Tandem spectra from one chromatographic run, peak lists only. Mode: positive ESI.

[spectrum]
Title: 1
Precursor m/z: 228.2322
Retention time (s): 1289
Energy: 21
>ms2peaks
mz=168.1745 int=12
mz=228.2322 int=100

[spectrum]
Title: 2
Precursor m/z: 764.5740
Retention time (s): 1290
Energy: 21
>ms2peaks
mz=102.1276 int=100
mz=764.5741 int=37

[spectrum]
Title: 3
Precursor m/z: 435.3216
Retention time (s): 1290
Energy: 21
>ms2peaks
mz=188.9738 int=30
mz=200.8182 int=29
mz=218.0210 int=27
mz=308.9911 int=30
mz=435.3241 int=100

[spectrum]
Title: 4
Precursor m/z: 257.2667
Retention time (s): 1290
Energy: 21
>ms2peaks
mz=111.0348 int=1
mz=130.9819 int=1
mz=195.0127 int=4
mz=196.0053 int=2
mz=257.2668 int=100

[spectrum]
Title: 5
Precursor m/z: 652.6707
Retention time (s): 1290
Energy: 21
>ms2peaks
mz=88.1121 int=100
mz=161.2008 int=5
mz=184.8556 int=6
mz=284.1480 int=6
mz=380.7851 int=7
mz=396.8662 int=6
mz=440.6860 int=8
mz=480.9894 int=6
mz=546.1286 int=6
mz=565.5646 int=11
mz=625.1072 int=7
mz=652.6702 int=32

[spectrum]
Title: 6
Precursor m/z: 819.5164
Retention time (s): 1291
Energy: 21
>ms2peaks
mz=102.1279 int=54
mz=156.1746 int=100
mz=203.0558 int=50
mz=242.2726 int=55
mz=321.8724 int=53
mz=374.4568 int=56

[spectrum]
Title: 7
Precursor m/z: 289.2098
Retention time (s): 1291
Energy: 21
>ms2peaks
mz=88.1120 int=100
mz=98.9960 int=13
mz=101.9317 int=12
mz=153.8408 int=14
mz=195.0614 int=12

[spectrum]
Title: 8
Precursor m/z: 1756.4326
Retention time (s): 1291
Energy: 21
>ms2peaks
mz=163.3479 int=77
mz=186.1327 int=85
mz=197.6732 int=84
mz=217.2118 int=81
mz=255.3838 int=76
mz=264.3056 int=76
mz=273.7102 int=86
mz=321.1410 int=85
mz=510.4850 int=90
mz=1000.7287 int=97
mz=1178.6389 int=97
mz=1361.5082 int=82
mz=1383.4348 int=100
mz=1456.3386 int=87

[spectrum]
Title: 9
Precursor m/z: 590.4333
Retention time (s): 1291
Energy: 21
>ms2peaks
mz=65.9960 int=14
mz=95.9226 int=17
mz=102.1276 int=100
mz=272.9597 int=14
mz=290.8112 int=15
mz=330.8451 int=30
mz=337.7526 int=15
mz=393.9922 int=13
mz=590.4301 int=18

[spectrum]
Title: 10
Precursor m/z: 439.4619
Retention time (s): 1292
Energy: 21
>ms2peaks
mz=97.1351 int=89
mz=317.3280 int=81
mz=362.8568 int=100

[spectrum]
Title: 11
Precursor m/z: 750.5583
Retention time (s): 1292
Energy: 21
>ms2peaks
mz=88.1120 int=100
mz=750.5582 int=55

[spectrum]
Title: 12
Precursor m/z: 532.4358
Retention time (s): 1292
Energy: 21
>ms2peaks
mz=142.1228 int=100
mz=184.8296 int=20
mz=207.1177 int=24
mz=296.2510 int=18
mz=342.9057 int=19
mz=377.1661 int=20
mz=487.3160 int=19
mz=497.3501 int=21

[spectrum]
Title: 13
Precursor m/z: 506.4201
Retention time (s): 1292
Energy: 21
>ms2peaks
mz=102.1277 int=49
mz=107.9024 int=35
mz=116.1071 int=100
mz=231.1756 int=40
mz=327.0149 int=35
mz=348.1605 int=41

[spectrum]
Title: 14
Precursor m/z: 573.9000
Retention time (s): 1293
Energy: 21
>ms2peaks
mz=73.0792 int=99
mz=75.0996 int=88
mz=99.8896 int=100
mz=112.8710 int=83
mz=168.8417 int=100
mz=184.1697 int=91
mz=219.1700 int=88
mz=314.8406 int=86
mz=326.7468 int=99
mz=480.4488 int=96

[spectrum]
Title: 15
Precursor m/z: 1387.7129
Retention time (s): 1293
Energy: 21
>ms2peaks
mz=527.8311 int=87
mz=551.8372 int=73
mz=566.0838 int=100
mz=618.9217 int=77
mz=730.6869 int=78
mz=749.6384 int=76
mz=873.1703 int=74

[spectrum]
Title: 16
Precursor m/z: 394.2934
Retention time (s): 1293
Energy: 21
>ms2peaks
mz=68.9586 int=30
mz=79.0123 int=31
mz=120.9917 int=32
mz=149.0233 int=65
mz=150.0269 int=53
mz=151.0285 int=44
mz=201.1677 int=30
mz=209.1171 int=100
mz=297.8249 int=30
mz=337.9939 int=35
mz=377.2904 int=33

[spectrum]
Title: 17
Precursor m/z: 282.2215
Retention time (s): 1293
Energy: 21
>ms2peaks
mz=52.9633 int=4
mz=147.0531 int=4
mz=167.0589 int=4
mz=170.8278 int=5
mz=210.0210 int=4
mz=282.2218 int=100

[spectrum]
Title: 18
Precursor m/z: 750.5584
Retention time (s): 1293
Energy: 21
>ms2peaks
mz=88.1120 int=100
mz=106.0986 int=26
mz=108.0068 int=21
mz=125.9967 int=25
mz=355.9044 int=22
mz=386.3713 int=21
mz=412.2613 int=20

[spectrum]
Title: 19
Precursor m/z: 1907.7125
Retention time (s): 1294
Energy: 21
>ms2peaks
mz=160.1057 int=83
mz=200.2079 int=85
mz=250.0510 int=78
mz=279.2019 int=100
mz=344.2583 int=86
mz=353.6699 int=89
mz=362.4470 int=91
mz=471.6737 int=94
mz=518.1489 int=90
mz=688.8404 int=83
mz=962.7178 int=95

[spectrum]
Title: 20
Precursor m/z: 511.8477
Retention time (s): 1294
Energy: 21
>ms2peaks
mz=77.0903 int=55
mz=80.0294 int=60
mz=84.0181 int=52
mz=89.0598 int=76
mz=133.0859 int=67
mz=327.2004 int=100
mz=418.2255 int=59

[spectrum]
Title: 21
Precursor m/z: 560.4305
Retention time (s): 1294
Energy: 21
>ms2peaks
mz=95.0245 int=35
mz=118.0387 int=39
mz=158.9644 int=51
mz=170.1542 int=100
mz=202.0896 int=70
mz=203.0684 int=42

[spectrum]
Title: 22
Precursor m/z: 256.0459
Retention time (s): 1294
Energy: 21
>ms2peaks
mz=125.1072 int=11
mz=194.0093 int=63
mz=256.0461 int=100

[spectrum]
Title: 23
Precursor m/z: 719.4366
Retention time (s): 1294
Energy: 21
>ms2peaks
mz=80.2119 int=84
mz=99.0481 int=89
mz=103.6002 int=89
mz=194.8303 int=100

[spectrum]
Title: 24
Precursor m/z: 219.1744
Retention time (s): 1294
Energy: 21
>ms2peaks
mz=83.0618 int=2
mz=83.0827 int=2
mz=177.0912 int=3
mz=210.2176 int=2
mz=219.1742 int=100

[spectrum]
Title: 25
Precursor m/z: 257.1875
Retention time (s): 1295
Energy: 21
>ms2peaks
mz=126.1101 int=1
mz=195.0117 int=1
mz=218.2224 int=1
mz=234.0361 int=1
mz=257.1876 int=100

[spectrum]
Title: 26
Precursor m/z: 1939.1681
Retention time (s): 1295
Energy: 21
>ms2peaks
mz=226.1026 int=68
mz=284.3492 int=67
mz=307.1112 int=73
mz=383.7780 int=75
mz=521.6733 int=62
mz=625.1212 int=100

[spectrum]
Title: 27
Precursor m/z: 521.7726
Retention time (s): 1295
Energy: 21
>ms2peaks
mz=57.9293 int=15
mz=60.9972 int=15
mz=118.0488 int=15
mz=154.0440 int=14
mz=330.8439 int=100
mz=384.3241 int=18
mz=394.0615 int=15
mz=442.6846 int=18
mz=521.7731 int=65

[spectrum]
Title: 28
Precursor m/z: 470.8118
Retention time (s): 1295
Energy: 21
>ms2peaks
mz=63.9284 int=39
mz=90.0717 int=43
mz=108.0201 int=45
mz=181.1483 int=45
mz=363.7899 int=100
mz=373.3678 int=47
mz=408.7870 int=88
mz=413.2701 int=51
mz=453.7856 int=46
mz=470.8128 int=46

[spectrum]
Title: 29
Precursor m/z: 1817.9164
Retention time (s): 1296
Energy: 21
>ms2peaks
mz=199.2020 int=95
mz=309.6433 int=96
mz=333.9360 int=81
mz=355.7315 int=83
mz=512.1829 int=86
mz=648.1191 int=85
mz=705.0891 int=93
mz=754.1068 int=100

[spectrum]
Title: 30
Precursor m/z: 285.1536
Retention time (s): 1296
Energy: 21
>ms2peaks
mz=56.9822 int=7
mz=64.0006 int=7
mz=116.9663 int=29
mz=159.0132 int=50
mz=201.0600 int=55
mz=207.7556 int=8
mz=214.1759 int=7
mz=241.0910 int=20
mz=243.1072 int=65
mz=285.1539 int=100

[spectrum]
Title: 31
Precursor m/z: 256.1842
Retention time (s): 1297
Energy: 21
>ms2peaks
mz=125.1073 int=1
mz=194.0093 int=4
mz=256.1841 int=100

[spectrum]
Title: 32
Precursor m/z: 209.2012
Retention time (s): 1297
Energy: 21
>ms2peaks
mz=127.1228 int=1
mz=149.0232 int=4
mz=167.0339 int=1
mz=209.2010 int=100

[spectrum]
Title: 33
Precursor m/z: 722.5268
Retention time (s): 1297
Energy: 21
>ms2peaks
mz=90.0250 int=2
mz=112.1315 int=3
mz=205.0426 int=2
mz=371.2411 int=2
mz=495.2660 int=11
mz=551.3276 int=25
mz=607.3905 int=23
mz=663.4539 int=37
mz=722.5272 int=100

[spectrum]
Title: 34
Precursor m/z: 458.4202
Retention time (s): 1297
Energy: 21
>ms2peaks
mz=56.0602 int=100
mz=66.9107 int=81
mz=90.0879 int=100
mz=170.0976 int=81
mz=254.0042 int=89

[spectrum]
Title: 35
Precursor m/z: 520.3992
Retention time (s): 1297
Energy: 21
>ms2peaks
mz=101.8830 int=92
mz=164.9247 int=93
mz=209.1270 int=100
mz=277.7920 int=97

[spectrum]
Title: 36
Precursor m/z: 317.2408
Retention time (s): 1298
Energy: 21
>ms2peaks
mz=65.0124 int=9
mz=102.1277 int=100
mz=223.9466 int=9
mz=239.0121 int=8

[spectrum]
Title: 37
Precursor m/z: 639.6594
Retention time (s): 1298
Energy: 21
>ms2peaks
mz=75.9788 int=13
mz=78.0415 int=12
mz=102.1277 int=100
mz=140.8163 int=11
mz=185.8924 int=15
mz=188.1429 int=12
mz=230.9567 int=12
mz=328.3858 int=12
mz=382.2857 int=12
mz=387.0884 int=12
mz=396.7510 int=13
mz=458.4198 int=15
mz=566.5676 int=15
mz=639.6582 int=30

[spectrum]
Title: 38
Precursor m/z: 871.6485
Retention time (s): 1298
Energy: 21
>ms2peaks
mz=154.0783 int=8
mz=175.1339 int=10
mz=192.1052 int=7
mz=209.2012 int=100
mz=232.2455 int=9
mz=233.1345 int=9
mz=416.9862 int=9
mz=819.6423 int=8
mz=821.5083 int=8

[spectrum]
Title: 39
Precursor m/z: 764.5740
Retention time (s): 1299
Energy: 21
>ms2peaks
mz=102.1276 int=100
mz=764.5740 int=38

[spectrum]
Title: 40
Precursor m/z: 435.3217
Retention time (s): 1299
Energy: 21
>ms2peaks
mz=113.8474 int=27
mz=180.8627 int=30
mz=216.8679 int=26
mz=291.0546 int=30
mz=435.3250 int=100

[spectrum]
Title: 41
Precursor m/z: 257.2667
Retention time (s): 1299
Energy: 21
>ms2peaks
mz=195.0127 int=3
mz=196.0050 int=1
mz=198.1447 int=1
mz=203.0859 int=5
mz=253.7561 int=1
mz=257.2669 int=100

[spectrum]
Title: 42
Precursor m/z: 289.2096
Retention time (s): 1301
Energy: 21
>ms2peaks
mz=56.0588 int=10
mz=88.1120 int=100
mz=143.9251 int=11
mz=228.0166 int=14
mz=241.9397 int=11
mz=242.8408 int=12

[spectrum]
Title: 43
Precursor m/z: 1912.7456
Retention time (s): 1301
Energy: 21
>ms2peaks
mz=211.3595 int=93
mz=302.9369 int=94
mz=338.5788 int=95
mz=491.0245 int=98
mz=511.3568 int=93
mz=519.8485 int=94
mz=1554.7096 int=100

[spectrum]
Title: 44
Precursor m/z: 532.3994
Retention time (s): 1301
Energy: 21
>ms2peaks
mz=125.9702 int=22
mz=142.1227 int=100
mz=188.0217 int=23
mz=202.0898 int=35
mz=217.9244 int=31
mz=239.9758 int=22

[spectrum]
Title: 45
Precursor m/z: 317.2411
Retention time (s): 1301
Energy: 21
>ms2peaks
mz=54.9891 int=82
mz=78.8729 int=84
mz=172.9931 int=92
mz=299.8431 int=100
mz=306.2878 int=99

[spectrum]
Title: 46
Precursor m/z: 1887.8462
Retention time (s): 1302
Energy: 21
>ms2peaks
mz=183.8946 int=63
mz=189.7124 int=62
mz=198.1287 int=65
mz=202.0896 int=84
mz=286.5217 int=70
mz=312.1906 int=79
mz=526.4133 int=71
mz=720.6148 int=69
mz=785.0008 int=62
mz=842.1140 int=64
mz=850.5844 int=62
mz=1201.9507 int=100
mz=1282.8081 int=82
mz=1355.7117 int=78

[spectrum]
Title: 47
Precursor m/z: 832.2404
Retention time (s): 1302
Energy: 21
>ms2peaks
mz=170.1540 int=8
mz=179.8015 int=7
mz=221.0845 int=17
mz=239.0947 int=10
mz=255.2238 int=8
mz=281.0508 int=12
mz=299.0620 int=22
mz=355.0703 int=65
mz=359.0287 int=17
mz=415.0351 int=17
mz=422.2645 int=8
mz=429.0890 int=12
mz=787.2132 int=8
mz=832.2384 int=100

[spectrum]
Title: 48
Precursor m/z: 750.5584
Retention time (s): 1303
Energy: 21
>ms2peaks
mz=88.1120 int=100
mz=750.5578 int=55

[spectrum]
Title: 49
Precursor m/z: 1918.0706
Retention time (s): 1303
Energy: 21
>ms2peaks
mz=156.3466 int=90
mz=217.9864 int=90
mz=221.9904 int=91
mz=277.1544 int=87
mz=284.3671 int=100
mz=311.1628 int=94
mz=962.8608 int=87
mz=975.6409 int=92
mz=1158.1946 int=96

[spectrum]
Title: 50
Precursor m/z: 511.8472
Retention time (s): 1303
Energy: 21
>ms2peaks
mz=89.0597 int=85
mz=252.0998 int=59
mz=253.9753 int=63
mz=277.0482 int=67
mz=327.2011 int=100
mz=406.7926 int=70
mz=487.8089 int=73

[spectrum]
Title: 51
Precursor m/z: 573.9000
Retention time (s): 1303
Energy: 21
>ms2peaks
mz=65.5014 int=83
mz=67.5890 int=85
mz=83.8866 int=99
mz=87.1822 int=98
mz=115.8875 int=92
mz=136.5768 int=93
mz=477.0902 int=100

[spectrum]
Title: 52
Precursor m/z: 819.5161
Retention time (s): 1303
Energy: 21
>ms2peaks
mz=139.1164 int=68
mz=156.1754 int=100
mz=170.8819 int=77
mz=474.3054 int=73
mz=490.5567 int=73

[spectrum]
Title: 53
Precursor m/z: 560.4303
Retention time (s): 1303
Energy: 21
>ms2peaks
mz=68.9626 int=41
mz=69.9311 int=37
mz=91.9416 int=39
mz=158.9644 int=54
mz=170.1539 int=100
mz=178.9889 int=36
mz=203.0704 int=35
mz=237.8830 int=46
mz=498.2513 int=40

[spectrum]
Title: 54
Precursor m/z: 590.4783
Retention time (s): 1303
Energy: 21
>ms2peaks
mz=70.0881 int=12
mz=72.8789 int=13
mz=88.9170 int=11
mz=102.1277 int=100
mz=127.9277 int=14
mz=330.8449 int=25

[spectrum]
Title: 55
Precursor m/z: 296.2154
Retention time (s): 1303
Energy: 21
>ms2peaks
mz=90.9766 int=1
mz=125.1073 int=24
mz=207.1856 int=45
mz=296.2155 int=100

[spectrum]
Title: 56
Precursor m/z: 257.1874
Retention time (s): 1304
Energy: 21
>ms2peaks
mz=194.0106 int=1
mz=195.0128 int=2
mz=257.1876 int=100

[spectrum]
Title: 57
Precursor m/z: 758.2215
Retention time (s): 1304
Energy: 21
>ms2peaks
mz=149.0448 int=5
mz=158.9641 int=5
mz=221.0848 int=7
mz=225.0420 int=5
mz=239.0948 int=6
mz=281.0514 int=14
mz=299.0612 int=33
mz=341.0177 int=7
mz=355.0705 int=14
mz=359.0295 int=13
mz=415.0374 int=12
mz=429.0883 int=13
mz=503.1079 int=14
mz=758.2207 int=100

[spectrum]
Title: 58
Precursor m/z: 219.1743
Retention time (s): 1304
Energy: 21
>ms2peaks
mz=62.0684 int=3
mz=63.0754 int=2
mz=176.0090 int=3
mz=208.7656 int=2
mz=219.1743 int=100

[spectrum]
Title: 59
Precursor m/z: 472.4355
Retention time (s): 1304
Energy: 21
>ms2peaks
mz=74.0186 int=44
mz=91.6889 int=46
mz=102.1276 int=100
mz=205.3692 int=47
mz=232.4481 int=55
mz=323.7174 int=47

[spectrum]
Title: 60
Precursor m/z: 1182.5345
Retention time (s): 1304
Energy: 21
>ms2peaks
mz=163.8931 int=79
mz=183.8893 int=83
mz=277.2159 int=93
mz=277.8211 int=100

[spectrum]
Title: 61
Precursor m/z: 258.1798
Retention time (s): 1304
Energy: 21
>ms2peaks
mz=155.1924 int=3
mz=165.1894 int=3
mz=196.0047 int=9
mz=202.0668 int=5
mz=258.1792 int=100

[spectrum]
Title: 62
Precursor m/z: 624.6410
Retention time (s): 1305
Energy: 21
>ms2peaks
mz=88.1120 int=100
mz=113.9189 int=5
mz=220.7696 int=5
mz=221.0844 int=10
mz=239.0950 int=8
mz=246.3116 int=5
mz=291.7759 int=6
mz=295.1025 int=9
mz=510.3845 int=6
mz=530.7261 int=7
mz=537.5355 int=14
mz=565.5659 int=13
mz=601.0054 int=5
mz=624.6348 int=48

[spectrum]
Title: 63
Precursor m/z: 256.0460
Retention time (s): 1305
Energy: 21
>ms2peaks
mz=125.1073 int=10
mz=194.0093 int=57
mz=256.0461 int=100

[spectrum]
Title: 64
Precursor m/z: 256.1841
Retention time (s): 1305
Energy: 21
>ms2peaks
mz=125.1072 int=1
mz=194.0093 int=4
mz=256.1841 int=100

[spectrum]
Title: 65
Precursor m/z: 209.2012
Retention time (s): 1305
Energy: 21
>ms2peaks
mz=149.0232 int=3
mz=209.2010 int=100

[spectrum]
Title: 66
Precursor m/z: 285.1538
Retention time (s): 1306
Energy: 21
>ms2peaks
mz=61.0566 int=7
mz=116.9659 int=42
mz=128.1117 int=7
mz=144.1362 int=7
mz=159.0130 int=52
mz=187.1853 int=8
mz=199.0444 int=12
mz=201.0601 int=56
mz=206.8012 int=8
mz=241.0912 int=34
mz=243.1067 int=66
mz=285.1539 int=100

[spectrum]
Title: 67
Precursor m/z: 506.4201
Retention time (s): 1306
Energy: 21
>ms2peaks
mz=58.0488 int=87
mz=85.9922 int=79
mz=88.1122 int=88
mz=96.9347 int=80
mz=102.1278 int=100
mz=132.1163 int=74
mz=140.9073 int=80
mz=175.9988 int=96

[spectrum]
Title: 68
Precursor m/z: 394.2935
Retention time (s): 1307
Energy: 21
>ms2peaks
mz=58.9725 int=52
mz=114.8760 int=52
mz=150.0267 int=100
mz=151.0275 int=64
mz=209.1169 int=98
mz=325.3174 int=51

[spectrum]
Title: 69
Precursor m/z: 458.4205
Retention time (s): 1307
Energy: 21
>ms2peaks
mz=53.6300 int=80
mz=55.5349 int=72
mz=56.0128 int=90
mz=62.7518 int=85
mz=65.6575 int=67
mz=66.0986 int=66
mz=68.4271 int=72
mz=76.6088 int=100
mz=82.1280 int=80
mz=95.0286 int=89
mz=124.7883 int=92
mz=209.5145 int=79

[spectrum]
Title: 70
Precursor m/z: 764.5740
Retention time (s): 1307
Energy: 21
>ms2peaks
mz=102.1276 int=100
mz=764.5739 int=44

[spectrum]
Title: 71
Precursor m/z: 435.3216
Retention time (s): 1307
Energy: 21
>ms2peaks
mz=50.9011 int=25
mz=160.0164 int=26
mz=200.8335 int=25
mz=227.9786 int=27
mz=277.2329 int=26
mz=312.9156 int=26
mz=435.3243 int=100

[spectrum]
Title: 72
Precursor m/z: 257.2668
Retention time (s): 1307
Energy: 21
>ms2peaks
mz=62.9471 int=2
mz=88.0759 int=1
mz=195.0126 int=4
mz=196.0049 int=3
mz=257.2668 int=100

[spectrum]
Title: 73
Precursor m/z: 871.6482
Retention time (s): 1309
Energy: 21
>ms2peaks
mz=173.8617 int=7
mz=200.2062 int=6
mz=209.2013 int=100
mz=296.9417 int=7
mz=306.9013 int=6
mz=347.8541 int=8
mz=655.2775 int=8
mz=666.8915 int=6
mz=727.1443 int=7
mz=871.6481 int=15

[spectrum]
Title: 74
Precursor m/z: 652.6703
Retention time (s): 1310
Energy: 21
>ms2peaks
mz=74.1025 int=7
mz=88.1121 int=100
mz=363.4316 int=6
mz=641.2599 int=6
mz=652.6689 int=34

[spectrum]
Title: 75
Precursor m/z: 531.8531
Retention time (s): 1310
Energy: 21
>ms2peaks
mz=73.0284 int=68
mz=106.0538 int=51
mz=142.1227 int=100
mz=188.7975 int=60
mz=253.3079 int=49
mz=324.8805 int=55
mz=365.2014 int=56

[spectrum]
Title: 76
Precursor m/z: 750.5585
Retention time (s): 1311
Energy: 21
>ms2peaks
mz=88.1120 int=100
mz=750.5579 int=52

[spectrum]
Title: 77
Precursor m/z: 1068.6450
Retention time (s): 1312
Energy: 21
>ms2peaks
mz=119.8540 int=4
mz=133.0858 int=12
mz=149.0965 int=4
mz=155.0255 int=4
mz=177.1121 int=5
mz=225.1275 int=9
mz=414.3705 int=5
mz=1068.6469 int=100

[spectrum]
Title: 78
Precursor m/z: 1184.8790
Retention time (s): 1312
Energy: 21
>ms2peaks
mz=193.1806 int=90
mz=246.0318 int=93
mz=405.2844 int=92
mz=443.4507 int=93
mz=677.0901 int=96
mz=881.4978 int=98
mz=959.8658 int=100

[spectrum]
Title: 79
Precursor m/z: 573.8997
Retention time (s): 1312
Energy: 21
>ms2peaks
mz=88.1119 int=46
mz=89.0597 int=45
mz=90.1029 int=42
mz=105.0699 int=100
mz=106.0381 int=43
mz=244.7443 int=57
mz=267.3001 int=42
mz=336.2560 int=39
mz=483.4514 int=38

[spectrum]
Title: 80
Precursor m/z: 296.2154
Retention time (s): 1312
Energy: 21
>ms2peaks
mz=90.9767 int=5
mz=125.1073 int=20
mz=207.1856 int=44
mz=296.2155 int=100

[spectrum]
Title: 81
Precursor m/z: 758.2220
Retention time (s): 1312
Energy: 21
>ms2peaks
mz=149.0450 int=10
mz=221.0848 int=9
mz=225.0440 int=5
mz=233.9187 int=4
mz=239.0954 int=5
mz=281.0505 int=18
mz=299.0615 int=26
mz=341.0176 int=11
mz=355.0692 int=15
mz=359.0288 int=17
mz=415.0377 int=15
mz=429.0878 int=16
mz=503.1066 int=15
mz=758.2216 int=100

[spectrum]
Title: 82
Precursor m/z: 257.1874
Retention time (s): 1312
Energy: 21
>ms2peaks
mz=63.0377 int=1
mz=147.0125 int=1
mz=153.0522 int=1
mz=195.0128 int=2
mz=242.1839 int=1
mz=257.1875 int=100

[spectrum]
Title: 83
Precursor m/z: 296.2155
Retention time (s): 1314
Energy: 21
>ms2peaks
mz=66.0020 int=7
mz=77.1033 int=7
mz=90.9765 int=9
mz=125.1073 int=40
mz=126.1106 int=19
mz=161.9161 int=7
mz=202.0901 int=12
mz=207.1857 int=39
mz=208.1892 int=100
mz=267.1720 int=7

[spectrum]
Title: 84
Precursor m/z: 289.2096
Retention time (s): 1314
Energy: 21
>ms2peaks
mz=88.1121 int=100
mz=104.8807 int=13
mz=106.1437 int=12
mz=220.9344 int=15
mz=242.9006 int=16
mz=281.0280 int=14
mz=281.2685 int=13

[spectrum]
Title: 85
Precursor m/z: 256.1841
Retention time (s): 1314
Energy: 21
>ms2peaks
mz=125.1072 int=1
mz=157.0794 int=1
mz=194.0093 int=4
mz=256.1840 int=100

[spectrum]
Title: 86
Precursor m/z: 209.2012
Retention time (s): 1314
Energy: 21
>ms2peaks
mz=149.0233 int=3
mz=209.2010 int=100

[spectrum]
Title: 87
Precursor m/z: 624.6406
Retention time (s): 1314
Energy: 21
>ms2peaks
mz=88.1121 int=100
mz=158.9642 int=11
mz=221.0848 int=14
mz=225.0437 int=6
mz=239.0952 int=13
mz=281.2972 int=7
mz=295.1021 int=10
mz=299.0633 int=9
mz=537.5345 int=7
mz=565.5688 int=9
mz=612.9552 int=6
mz=624.6352 int=32

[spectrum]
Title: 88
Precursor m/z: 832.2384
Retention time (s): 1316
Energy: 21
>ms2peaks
mz=89.0598 int=23
mz=102.1209 int=18
mz=281.0515 int=29
mz=354.3382 int=22
mz=355.0702 int=100
mz=356.0706 int=63
mz=456.8235 int=20
mz=502.1400 int=23
mz=546.5329 int=23
mz=658.1249 int=19

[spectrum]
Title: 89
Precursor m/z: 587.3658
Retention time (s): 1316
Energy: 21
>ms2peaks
mz=133.0856 int=29
mz=150.9635 int=18
mz=155.8422 int=15
mz=408.4778 int=14
mz=578.8613 int=17
mz=582.6688 int=16
mz=587.3654 int=100

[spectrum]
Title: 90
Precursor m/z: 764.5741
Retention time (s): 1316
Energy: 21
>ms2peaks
mz=102.1276 int=100
mz=764.5742 int=39

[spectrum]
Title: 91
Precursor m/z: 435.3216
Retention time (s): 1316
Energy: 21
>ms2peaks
mz=60.8023 int=58
mz=61.3469 int=45
mz=67.6220 int=49
mz=96.4268 int=47
mz=121.8140 int=48
mz=344.7736 int=44
mz=354.4576 int=43
mz=435.3255 int=100

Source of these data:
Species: Homo sapiens; human cytomegalovirus
Mass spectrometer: Thermo Orbitrap Exploris 240
Treatment: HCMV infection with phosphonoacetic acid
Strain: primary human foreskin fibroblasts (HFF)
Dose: 100 ug/mL
Method: positive mode, reversed phase C18
Time: 72 hours post infection
Material: cultured primary fibroblast cells
Data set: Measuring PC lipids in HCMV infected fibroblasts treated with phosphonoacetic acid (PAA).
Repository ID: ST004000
